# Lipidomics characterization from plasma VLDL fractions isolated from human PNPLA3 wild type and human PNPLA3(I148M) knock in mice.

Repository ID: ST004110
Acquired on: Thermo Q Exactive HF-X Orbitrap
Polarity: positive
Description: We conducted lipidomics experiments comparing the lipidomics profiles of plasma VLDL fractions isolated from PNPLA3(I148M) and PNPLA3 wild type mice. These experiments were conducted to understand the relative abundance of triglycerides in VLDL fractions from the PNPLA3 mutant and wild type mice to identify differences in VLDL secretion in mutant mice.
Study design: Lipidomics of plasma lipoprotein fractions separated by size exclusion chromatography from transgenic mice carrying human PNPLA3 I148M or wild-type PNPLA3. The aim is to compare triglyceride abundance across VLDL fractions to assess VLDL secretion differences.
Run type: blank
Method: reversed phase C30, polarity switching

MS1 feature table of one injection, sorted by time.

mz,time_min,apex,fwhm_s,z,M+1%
295.213,15.85,1.7e5,6,-,-
507.471,15.85,1.4e5,18,-,-
542.427,15.87,1.9e5,21,-,-
1027.911,15.87,1.8e5,10,-,-
338.217,15.87,1.6e5,16,-,-
710.616,15.87,1.5e5,6,-,-
596.579,15.88,1.9e5,10,-,-
340.332,15.88,1.8e5,14,-,-
301.162,15.90,2.5e5,195,-,-
313.996,15.90,1.5e5,18,-,-
669.621,15.90,1.5e5,9,-,-
256.154,15.90,1.4e5,6,-,-
265.239,15.92,1.9e5,33,-,-
545.541,15.92,1.9e5,24,-,-
504.497,15.92,1.8e5,38,-,-
681.594,15.92,1.7e5,29,-,-
429.319,15.92,1.7e5,47,-,-
567.492,15.92,1.7e5,16,-,-
248.045,15.92,1.7e5,15,-,-
230.175,15.92,1.4e5,16,-,-
231.159,15.94,1.9e5,39,-,-
227.100,15.94,1.8e5,16,-,-
203.139,15.95,1.7e5,24,-,-
313.117,15.95,1.7e5,19,-,-
339.373,15.95,1.6e5,14,-,-
215.175,15.95,1.5e5,8,-,-
281.172,15.95,1.3e5,10,-,-
293.197,15.95,1.2e5,7,-,-
585.477,15.97,2.1e5,28,-,-
270.243,15.97,2.1e5,86,-,-
295.249,15.97,1.6e5,14,-,-
204.159,15.97,1.6e5,28,-,-
743.678,15.97,1.6e5,7,-,-
526.502,15.97,1.4e5,5,-,-
333.240,15.97,1.4e5,7,-,-
407.335,15.98,1.4e5,15,-,-
454.293,15.98,1.3e5,10,-,-
287.146,16.00,1.8e5,41,-,-
226.130,16.00,1.5e5,18,-,-
725.688,16.00,1.5e5,6,-,-
255.145,16.00,1.5e5,18,-,-
605.545,16.01,3.9e5,146,-,-
578.660,16.01,1.8e5,4,-,-
545.540,16.01,1.8e5,13,-,-
629.503,16.01,1.7e5,35,-,-
246.243,16.01,1.6e5,19,-,-
561.518,16.01,1.6e5,7,-,-
343.154,16.01,1.6e5,7,-,-
337.234,16.01,1.4e5,25,-,-
297.167,16.01,1.4e5,8,-,-
231.120,16.01,1.3e5,6,-,-
345.047,16.01,1.3e5,8,-,-
252.145,16.03,2.0e5,82,-,-
268.102,16.03,1.5e5,16,-,-
210.179,16.04,2.1e5,138,-,-
344.047,16.04,1.9e5,46,-,-
532.529,16.04,1.7e5,35,-,-
240.145,16.04,1.7e5,18,-,-
307.249,16.04,1.6e5,16,-,-
209.165,16.04,1.6e5,10,-,-
229.105,16.04,1.4e5,7,-,-
676.662,16.06,2.2e5,25,-,-
366.139,16.06,2.0e5,18,-,-
291.254,16.06,1.9e5,37,-,-
307.031,16.06,1.4e5,7,-,-
453.325,16.07,1.9e5,25,-,-
295.213,16.07,1.5e5,11,-,-
360.324,16.09,1.4e5,10,-,-
302.233,16.10,2.1e5,11,-,-
309.203,16.10,2.1e5,14,-,-
551.542,16.10,1.8e5,24,-,-
338.217,16.10,1.7e5,8,-,-
496.385,16.10,1.7e5,34,-,-
453.398,16.10,1.7e5,5,-,-
330.031,16.10,1.6e5,29,-,-
274.201,16.10,1.6e5,5,-,-
293.270,16.10,1.5e5,21,-,-
567.492,16.11,1.9e5,6,-,-
432.280,16.11,1.8e5,32,-,-
243.019,16.11,1.7e5,31,-,-
251.125,16.11,1.6e5,7,-,-
747.566,16.11,1.6e5,15,-,-
381.149,16.11,1.6e5,5,-,-
589.551,16.11,1.6e5,13,-,-
301.162,16.13,2.2e5,11,-,-
452.358,16.13,1.7e5,26,-,-
587.588,16.13,1.7e5,8,-,-
339.373,16.13,1.5e5,14,-,-
277.069,16.14,1.9e5,11,-,-
736.641,16.14,1.8e5,19,-,-
1295.364,16.16,2.2e5,4,-,-
409.198,16.16,2.0e5,13,-,-
293.172,16.16,1.7e5,7,-,-
859.252,16.17,3.1e5,6,1,70
280.176,16.17,1.9e5,23,-,-
309.130,16.17,1.7e5,18,-,-
237.134,16.19,2.5e5,23,-,-
743.678,16.19,2.0e5,16,-,-
689.596,16.20,2.1e5,11,-,-
265.202,16.20,2.0e5,51,-,-
